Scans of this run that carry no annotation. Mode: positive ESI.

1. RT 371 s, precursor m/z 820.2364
133.0855:100 177.1121:63 124.0799:37 146.0931:33 102.0669:28 155.0983:22 221.1376:19 168.1058:14 144.0763:14 166.0895:13 175.0933:9 199.1250:9 188.1024:9 117.0906:7 134.0873:6 190.1188:6 210.1154:6 159.1015:6 113.0589:6 265.1634:5 818.7115:5 131.0670:5 137.0609:5 157.0854:4 309.1889:4 232.1272:4 178.1147:4 818.4597:4

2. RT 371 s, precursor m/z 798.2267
133.0856:100 177.1118:69 102.0662:50 124.0802:36 146.0923:32 155.0978:23 221.1379:19 168.1062:16 166.0893:15 188.1014:11 144.0761:10 199.1231:10 131.0692:9 134.0892:8 175.0933:7 113.0590:7 219.1216:6 178.1140:6 232.1288:5 117.0908:5 210.1160:5 254.1427:5 265.1616:5 159.1023:5 111.0718:4 190.1185:4 157.0850:3 199.0909:3

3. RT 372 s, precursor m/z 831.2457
133.0859:100 177.1120:66 124.0804:41 102.0670:40 146.0933:32 155.0988:21 221.1380:15 168.1061:15 144.0755:13 175.0944:13 166.0896:10 199.1247:10 131.0697:7 134.0882:7 117.0909:7 190.1189:7 188.1023:6 113.0600:5 232.1270:5 829.7144:5 178.1142:5 210.1158:5 265.1647:5 212.1307:5 159.1015:4 137.0612:4 243.1508:4 115.0748:4

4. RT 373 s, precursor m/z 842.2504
133.0858:100 177.1118:70 102.0669:34 146.0929:33 124.0801:32 221.1372:20 155.0986:16 168.1066:15 144.0762:12 188.1021:12 175.0938:11 166.0894:10 199.1243:9 134.0889:8 117.0897:7 190.1196:7 131.0685:7 265.1633:7 232.1286:6 840.7264:6 159.1013:5 840.4695:5 157.0858:5 178.1145:5 115.0748:4 113.0599:4 161.1173:4 210.1148:4

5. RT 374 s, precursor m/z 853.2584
133.0857:100 177.1118:75 124.0802:39 146.0929:38 102.0673:32 221.1364:19 155.0978:19 166.0901:16 144.0765:16 199.1239:14 168.1063:13 188.1009:11 131.0681:10 210.1157:8 178.1155:8 190.1195:8 134.0896:8 265.1631:7 175.0942:6 111.0712:5 117.0906:5 159.1009:5 851.7234:5 115.0740:5 113.0595:4 309.1893:4 232.1292:4 193.1092:3

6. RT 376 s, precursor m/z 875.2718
133.0857:100 177.1122:62 146.0930:34 124.0803:31 102.0666:27 155.0991:20 221.1373:16 144.0753:15 166.0888:13 168.1062:12 188.1035:11 175.0941:9 190.1192:9 134.0886:9 117.0912:9 131.0697:8 199.1234:7 210.1158:7 243.1494:7 201.1146:7 873.7383:6 265.1631:6 113.0600:6 232.1285:6 178.1163:5 873.4982:5 115.0751:5 159.1025:4

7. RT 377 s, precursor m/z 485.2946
133.0857:100 177.1113:54 102.0671:51 124.0792:50 146.0936:46 139.0498:25 218.0986:23 143.0585:21 284.1383:21 126.0279:20 134.0860:20 189.0512:19 447.7253:19 221.1356:18 196.0848:18 139.0352:17 437.2274:17 447.2365:17 251.0919:16 403.2109:16 174.0691:16 152.0575:15 277.0971:15 115.0738:14 147.0373:13 425.2219:13 161.0618:13 394.2021:12

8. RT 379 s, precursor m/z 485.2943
133.0848:100 102.0666:99 124.0806:94 177.1107:79 152.0572:73 233.0657:37 139.0352:35 196.0840:34 139.0503:34 174.0713:33 146.0957:32 131.0588:27 381.1973:27 240.1030:23 161.0435:22 144.0733:21 447.7318:21 251.0771:21 137.0614:20 459.2681:20 481.2529:20 321.1231:19 337.1673:18 221.1358:18 175.0940:18 293.1440:18 111.0710:17 218.0985:17

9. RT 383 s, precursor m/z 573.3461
133.0858:100 177.1123:62 102.0669:60 124.0801:50 146.0930:40 144.0755:22 221.1366:16 168.1060:15 155.0983:14 131.0606:13 152.0587:10 166.0890:10 481.2596:10 175.0922:9 134.0885:9 174.0722:8 233.0693:8 569.3143:8 117.0904:8 137.0624:7 525.2894:7 196.0849:7 437.2319:7 139.0521:6 139.0318:6 178.1144:6 113.0586:6 111.0706:6

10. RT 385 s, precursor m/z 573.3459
133.0859:100 177.1115:65 124.0800:52 102.0669:51 146.0931:37 155.0986:17 168.1051:14 196.0863:14 144.0759:13 174.0712:13 166.0899:11 569.3165:11 152.0596:10 221.1384:10 481.2606:10 437.2338:9 525.2867:9 175.0950:9 178.1173:8 131.0622:7 233.0696:6 188.1019:6 117.0896:6 393.2098:6 134.0893:6 190.1189:6 139.0320:5 139.0530:5

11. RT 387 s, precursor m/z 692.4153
133.0856:100 177.1120:79 124.0805:64 102.0674:53 144.0760:43 146.0930:36 166.0898:28 221.1372:20 188.1032:17 168.1054:15 155.0987:15 210.1142:14 152.0594:12 131.0689:11 393.2099:10 232.1274:10 199.1241:9 137.0624:8 117.0907:8 111.0706:8 113.0584:7 190.1178:7 349.1790:7 134.0898:7 159.1027:7 569.3113:6 196.0850:6 233.0695:6

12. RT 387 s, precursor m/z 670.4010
133.0855:100 177.1113:56 102.0670:44 124.0802:39 144.0765:30 166.0879:29 146.0926:29 221.1366:18 168.1052:17 155.0979:15 188.1021:11 210.1153:10 190.1169:10 233.0681:9 134.0889:8 232.1250:7 131.0648:7 137.0612:7 159.1009:7 569.3144:6 117.0898:6 115.0756:6 113.0590:6 178.1167:6 152.0590:6 196.0861:5 481.2568:5 375.2036:5

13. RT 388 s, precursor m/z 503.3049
133.0866:100 177.1121:69 102.0668:63 124.0811:56 174.0728:52 146.0928:50 196.0840:37 144.0761:30 218.0973:29 240.1093:27 277.0916:25 262.1249:25 147.0380:25 221.1379:24 130.0478:24 152.0592:22 233.0703:21 161.0472:20 175.0845:20 139.0474:19 437.2287:18 393.2067:17 251.0807:16 284.1378:16 113.0595:16 198.0845:16 349.1860:16 358.1820:15

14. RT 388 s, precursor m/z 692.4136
133.0855:100 177.1117:67 102.0666:46 146.0931:43 124.0799:43 144.0762:36 188.1020:25 221.1381:21 166.0896:20 168.1063:20 155.0984:13 210.1162:11 232.1297:10 134.0878:9 131.0624:9 233.0699:9 175.0952:9 189.0425:8 265.1634:8 190.1202:8 254.1433:8 463.2533:8 117.0902:7 393.2086:7 277.0937:7 174.0719:6 309.1922:6 331.1732:6

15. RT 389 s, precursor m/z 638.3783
133.0855:100 177.1118:73 124.0797:57 102.0672:53 144.0756:35 146.0932:26 166.0886:26 155.0994:23 188.1032:21 168.1060:14 221.1391:14 613.3359:10 232.1274:10 393.2077:10 481.2628:9 233.0706:9 277.0951:8 134.0884:8 175.0909:8 190.1189:8 137.0625:8 349.1800:8 254.1400:7 240.1093:7 569.3128:7 131.0643:7 262.1258:7 196.0851:7

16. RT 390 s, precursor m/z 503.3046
133.0843:100 102.0655:68 152.0574:65 196.0843:54 131.0620:53 174.0708:52 262.1271:51 218.1000:48 137.0643:42 139.0353:40 177.1111:40 144.0760:39 124.0806:38 233.0691:33 219.1097:31 188.1015:30 350.1750:30 425.2163:29 189.0446:29 221.1361:29 175.0865:28 146.0923:28 161.0662:28 240.1127:28 113.0337:27 120.0480:27 254.1410:26 437.2383:26

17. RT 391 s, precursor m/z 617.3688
133.0855:100 177.1118:77 102.0667:57 144.0753:45 124.0799:44 166.0886:39 146.0924:35 221.1360:22 188.1032:19 174.0710:16 155.0977:16 210.1146:15 437.2325:15 393.2063:15 196.0860:13 613.3389:13 481.2594:12 168.1055:11 569.3135:11 331.1691:11 540.0003:11 131.0612:10 137.0637:10 190.1187:9 233.0681:9 111.0419:8 265.1648:8 240.1091:8

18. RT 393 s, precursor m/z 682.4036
133.0854:100 166.0906:78 177.1117:66 144.0756:64 124.0804:50 188.1020:45 102.0655:44 210.1129:37 146.0929:34 221.1375:29 155.0968:28 232.1318:25 276.1565:23 168.1045:22 196.0862:22 189.0421:21 254.1414:19 679.5485:17 113.0583:16 277.0916:16 393.2073:15 525.2751:15 331.1704:14 129.1016:14 134.0870:14 622.0357:14 481.2635:13 240.1130:13

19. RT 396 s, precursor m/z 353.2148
267.1225:100 277.9024:83 210.8766:80 140.9263:77 237.9104:77 244.8955:74 179.0940:67 218.9788:64 191.9521:63 231.9954:63 144.9905:59 194.9944:56 269.9544:56 335.9059:56 189.0431:54 216.9572:54 229.9176:54 333.1646:52 161.1273:51 329.0222:50 331.2216:50 114.9119:49 201.0153:48 279.8767:48 253.8586:47 162.0329:43 207.8587:43 246.9147:43

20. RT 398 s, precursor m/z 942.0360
120.0800:100 129.1017:76 823.5057:43 259.1064:39 716.9430:38 716.4402:37 216.0979:36 824.0089:34 889.0248:30 840.3831:25 824.5140:25 215.1377:24 573.8752:23 199.0717:23 773.4795:23 243.1340:21 187.1439:20 233.0602:19 362.1021:19 173.1264:18 286.1388:18 356.1436:18 242.1496:18 772.9823:17 102.0544:17 197.1281:17 342.1768:16 889.5202:16

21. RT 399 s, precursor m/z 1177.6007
129.1022:100 120.0812:67 823.5095:55 1047.1018:48 136.0747:45 889.0387:40 1047.6061:38 940.0382:37 1048.0851:36 630.4175:35 716.4534:35 1039.0756:35 889.5173:31 216.0973:30 997.0723:30 1038.5822:30 259.1047:29 716.9418:29 953.4898:28 356.1443:27 997.5616:26 574.3775:26 940.5530:25 284.1208:24 346.1351:24 226.1174:24 217.0841:24 203.0988:23

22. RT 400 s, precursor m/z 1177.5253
120.0802:100 129.1015:100 1047.0929:85 1047.5919:83 1048.1079:74 259.1054:62 823.5002:59 824.0026:57 110.0713:54 630.9094:51 996.5701:50 997.0606:49 216.0965:49 403.1592:48 549.2714:47 685.1042:46 1048.5919:45 189.1207:44 1103.6283:42 284.1286:42 716.9426:41 215.1407:41 1104.6141:40 201.1188:40 824.4998:40 889.5132:39 953.4639:38 356.1424:37

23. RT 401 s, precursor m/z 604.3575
133.0826:100 177.1122:75 166.0860:71 102.0666:63 262.1254:59 144.0748:58 124.0785:57 233.0695:49 152.0582:48 146.0952:39 210.1128:36 582.8340:35 218.0972:30 559.2792:30 212.1293:29 207.0129:29 249.0386:28 306.1550:25 213.1106:25 149.0857:24 221.1397:24 277.0925:24 569.3132:23 437.2263:22 570.2843:22 137.0626:21 400.2063:21 195.0764:21

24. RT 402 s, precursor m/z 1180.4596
129.1019:100 136.0753:53 120.0809:51 649.8398:49 1048.6115:46 1047.0791:45 823.9892:43 889.0162:43 284.1229:42 940.5507:42 212.0985:40 997.0654:40 823.4998:40 716.4379:38 698.7332:34 242.1480:33 840.3890:33 939.5638:33 630.4208:31 996.5703:30 201.1192:30 889.5232:29 391.1652:28 217.1339:28 369.2236:28 656.8502:27 110.0685:27 445.2192:26

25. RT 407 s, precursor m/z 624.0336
622.0274:100 540.0040:15 477.9887:6 558.0159:4 475.9930:4 393.9691:3 624.0318:3 455.9864:3 413.9744:2 415.9707:2

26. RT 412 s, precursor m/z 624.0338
622.0284:100 540.0041:12 477.9886:5 558.0146:4 393.9698:3 475.9923:3 624.0274:2 331.9543:2 455.9861:2 415.9704:2

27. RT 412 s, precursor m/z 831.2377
120.0797:100 129.1019:74 716.4391:39 824.0039:37 205.0992:37 216.0972:31 716.9358:31 823.4974:23 136.0768:22 259.1055:22 767.4731:22 630.4177:21 277.1209:21 356.1418:20 187.1431:20 824.5055:19 469.2264:19 201.1240:18 215.1386:18 243.1350:18 233.0585:17 129.0655:16 773.4835:16 198.0855:16 226.1181:16 231.0961:15 102.0555:15 400.1882:15

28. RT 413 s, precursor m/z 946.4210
120.0794:100 129.1009:98 102.0525:47 276.1721:41 328.1223:39 121.0814:37 287.1078:37 242.1484:36 716.9350:34 187.1451:32 181.1040:31 823.5019:31 824.4935:31 212.1020:31 927.4498:30 199.1036:30 240.1291:29 759.4030:29 197.1272:29 103.0513:29 453.2443:29 894.5081:29 136.0764:28 468.2278:27 747.4536:27 636.3596:27 110.0690:27 143.1170:27

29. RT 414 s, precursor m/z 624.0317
622.0284:100 540.0045:14 477.9886:6 558.0144:5 475.9936:4 393.9704:3 455.9872:3 541.0070:2 624.0315:2 331.9538:2

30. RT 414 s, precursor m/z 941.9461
120.0806:100 129.1018:77 823.5036:52 716.9431:44 356.1430:39 716.4417:33 216.0957:33 259.1054:30 824.0120:29 242.1511:28 215.1390:26 772.9785:26 889.5212:25 773.4817:25 824.5188:21 187.0709:21 198.0845:21 574.3728:20 698.4047:20 171.0778:20 889.0247:20 244.0917:20 187.1449:20 840.3896:19 199.0680:19 121.0836:18 201.1211:18 173.1276:16

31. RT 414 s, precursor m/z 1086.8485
1047.5951:100 120.0795:98 823.4984:84 129.1017:80 716.4341:73 1047.0898:66 1038.5752:58 136.0776:56 889.5186:49 513.2626:44 657.3455:42 188.1029:41 940.0704:41 1048.1084:40 110.0701:40 1049.0920:40 890.0254:39 186.1246:39 227.1123:38 711.3504:38 187.1431:36 824.0092:36 201.1230:36 183.1155:34 420.6917:33 630.4222:33 364.1481:33 647.3286:33

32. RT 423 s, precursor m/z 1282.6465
244.0918:100 357.1398:79 129.1010:69 120.0805:66 216.0945:57 136.0760:53 284.1212:46 229.0789:45 245.0948:36 246.1072:36 191.0978:34 471.2204:34 581.2363:33 657.0893:32 824.4247:32 380.1862:32 397.2069:32 103.0522:31 491.2144:31 101.0732:31 185.1293:30 104.0516:30 295.1120:29 684.6073:28 603.3151:27 242.1491:27 753.3764:27 228.1360:27

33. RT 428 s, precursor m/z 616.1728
616.1733:100 557.1621:45 558.1664:16 102.0678:6 614.1881:6 556.1588:6 221.1372:5 129.0990:5 177.1117:5 133.0869:5 559.1602:4 515.4749:4 194.0802:4 460.7540:4 557.9941:4 614.1777:4 201.1086:4 279.8204:4 262.1446:3 555.1705:3 190.0709:3 164.0942:3 255.1369:3 396.0297:3 527.6374:3 596.3806:3 304.1162:3 331.1904:3

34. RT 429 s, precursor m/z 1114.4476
244.0936:100 120.0821:65 229.0847:60 357.1378:51 470.2204:48 246.1068:45 136.0741:41 104.0521:38 312.1552:38 216.0944:34 228.1319:34 133.0582:33 357.1716:32 358.1422:32 235.1060:30 114.0515:30 530.2084:28 644.2566:26 101.0708:26 407.1504:25 129.1024:25 571.2683:25 232.1093:25 554.2521:24 809.3648:24 912.4175:24 187.1442:23 199.1100:23

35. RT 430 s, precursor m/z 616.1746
616.1745:100 557.1608:41 558.1647:16 614.1800:8 498.1485:3 559.1637:3 555.1685:3 556.1713:2 543.1525:2 499.1503:1 560.1573:1 124.0771:1 556.3002:1

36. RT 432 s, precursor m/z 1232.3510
615.1648:100 616.1724:69 1232.3546:34 571.1682:26 617.1624:21 284.1249:18 120.0801:18 656.3325:16 572.1805:14 357.1393:14 456.2237:14 656.8303:13 592.2997:13 217.0814:13 199.1068:12 614.1743:12 969.8893:12 377.1656:12 913.4913:12 1213.3257:11 138.0539:11 268.1558:11 500.2461:11 603.3272:11 616.0289:11 842.4289:11 613.1749:11 1230.3339:11

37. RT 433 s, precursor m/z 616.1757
616.1750:100 557.1628:56 558.1659:17 614.1789:7 498.1457:5 559.1655:4 555.1659:3 556.1682:2 499.1541:2 543.1450:1

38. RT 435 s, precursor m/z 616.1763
616.1754:100 557.1627:52 558.1653:20 614.1797:8 498.1487:5 559.1670:4 555.1650:3 556.1647:2 499.1549:2 543.1456:1

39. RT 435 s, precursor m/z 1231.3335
615.1666:100 616.1744:62 1231.3344:47 571.1769:39 129.1007:17 649.3406:16 572.1815:15 617.1777:14 216.0995:13 141.0990:13 284.1283:13 347.1682:12 654.8198:11 498.1516:11 270.1772:11 613.1669:10 293.1274:10 244.0955:10 102.0524:9 212.1332:9 138.0556:9 341.2221:9 744.0416:9 913.1369:8 143.1156:8 965.4885:8 469.7043:8 387.1570:8

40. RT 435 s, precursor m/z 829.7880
120.0806:100 129.1023:98 226.1168:41 368.2213:35 159.0908:35 213.0871:35 136.0774:32 155.0824:32 197.1272:31 157.1312:31 716.9380:31 215.1376:29 102.0530:28 716.4425:28 230.1160:28 286.1066:27 142.0628:27 147.0791:27 185.1275:27 515.2679:26 187.1447:26 207.1118:25 717.4578:25 199.1062:25 243.1261:25 213.1628:24 216.0981:24 141.0654:24

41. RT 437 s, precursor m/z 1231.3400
615.1671:100 616.1745:73 1231.3326:45 571.1796:32 129.1005:32 120.0824:28 136.0783:20 617.1702:20 284.1177:18 569.1679:17 613.1704:17 631.5673:14 347.1734:14 553.2675:14 1223.9163:14 186.1267:13 189.1241:13 213.0804:13 573.1841:13 212.1070:12 1064.2119:12 143.1180:12 731.3601:12 1044.0648:11 235.1163:11 678.5025:11 1227.8602:11 930.9133:11

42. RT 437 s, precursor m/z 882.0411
120.0807:100 129.1019:95 216.0970:84 186.1235:60 823.5219:57 226.0825:51 233.0924:51 101.0703:51 244.0872:48 136.0763:48 616.1716:48 188.1053:42 824.0082:41 173.1266:40 159.0894:39 240.1335:39 469.2308:33 130.0648:33 181.0606:33 716.9398:33 355.1264:32 356.1461:32 381.2092:31 622.0290:31 717.4564:30 387.1826:29 231.1031:29 157.0969:28

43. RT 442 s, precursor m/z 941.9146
129.1018:100 120.0821:69 136.0768:41 716.9400:39 716.4407:34 242.1499:31 130.0514:30 630.9055:29 573.8699:26 201.1245:25 244.0900:25 677.3754:25 772.9777:24 773.4796:24 474.2045:23 823.4981:23 415.1912:23 889.5309:23 400.1808:23 157.0958:23 159.0854:23 233.0927:22 213.0799:22 283.1693:21 876.4646:20 244.1242:20 477.9586:20 616.1735:20

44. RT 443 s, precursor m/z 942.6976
120.0807:100 129.1022:70 259.1032:54 823.5167:54 216.0962:46 889.0269:41 616.1703:37 630.9080:34 187.1415:34 243.1422:33 824.0153:33 186.1253:33 215.1381:33 814.9811:32 716.4607:32 233.0947:32 197.1276:31 227.1002:30 716.9289:30 201.1257:30 469.2337:29 342.1769:28 242.1513:28 173.1239:27 716.4240:27 840.3802:27 675.3640:27 205.0984:27

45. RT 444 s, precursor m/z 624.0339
622.0284:100 540.0056:12 477.9890:5 558.0162:4 624.0304:3 393.9703:3 475.9933:3 331.9535:2

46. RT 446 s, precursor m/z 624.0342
622.0284:100 540.0056:13 477.9876:6 558.0149:6 475.9930:4 393.9704:3 624.0330:3 413.9767:3 455.9894:2

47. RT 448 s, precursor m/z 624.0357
622.0287:100 540.0061:13 477.9887:6 558.0153:4 393.9713:4 475.9924:3 541.0074:2 455.9859:2 624.0323:2 331.9532:2

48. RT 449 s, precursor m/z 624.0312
622.0286:100 540.0055:13 558.0148:4 477.9879:4 475.9945:3 393.9713:3 624.0317:3 455.9865:2

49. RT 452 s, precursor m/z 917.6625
129.1036:100 120.0802:81 226.1199:45 110.0722:43 159.0924:40 185.0931:36 249.1565:33 200.1036:30 198.1252:29 456.1801:29 315.1702:28 353.1919:27 227.0629:26 103.0528:25 500.2899:25 136.0755:25 446.2512:24 559.2708:24 869.4198:24 301.1456:24 437.2412:24 299.1365:23 572.2937:23 309.1848:23 468.2324:22 685.2957:22 244.0946:22 399.1726:22

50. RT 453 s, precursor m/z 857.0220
129.1025:100 110.0720:36 244.0878:35 159.0914:33 197.1254:33 120.0804:32 143.1138:31 133.0844:31 171.1175:29 213.0833:29 277.1151:29 173.1265:28 247.1102:27 700.3446:27 286.1545:26 357.1707:26 740.3162:26 136.0740:26 187.1408:26 170.0622:25 183.1171:25 725.3389:25 811.8635:25 181.0919:24 242.1506:24 468.2083:24 329.1827:24 187.0686:23

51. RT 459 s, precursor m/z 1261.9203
326.1708:100 454.2294:69 794.4020:55 204.1363:53 525.2659:52 120.0806:51 907.4689:46 1020.5701:43 1091.6116:43 631.3443:42 136.0769:41 284.1928:41 183.1475:39 314.1140:39 908.4814:39 795.4109:36 429.1745:36 366.1517:31 185.1252:29 242.1488:28 249.1298:28 315.1281:28 542.2326:28 741.3163:27 258.1089:27 343.1908:27 1093.6145:26 244.0945:26

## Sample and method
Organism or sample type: Homo sapiens
Acquired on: maXis
Material: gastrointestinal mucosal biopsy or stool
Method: aqueous extract, maXis
Title: Human dataset
MassIVE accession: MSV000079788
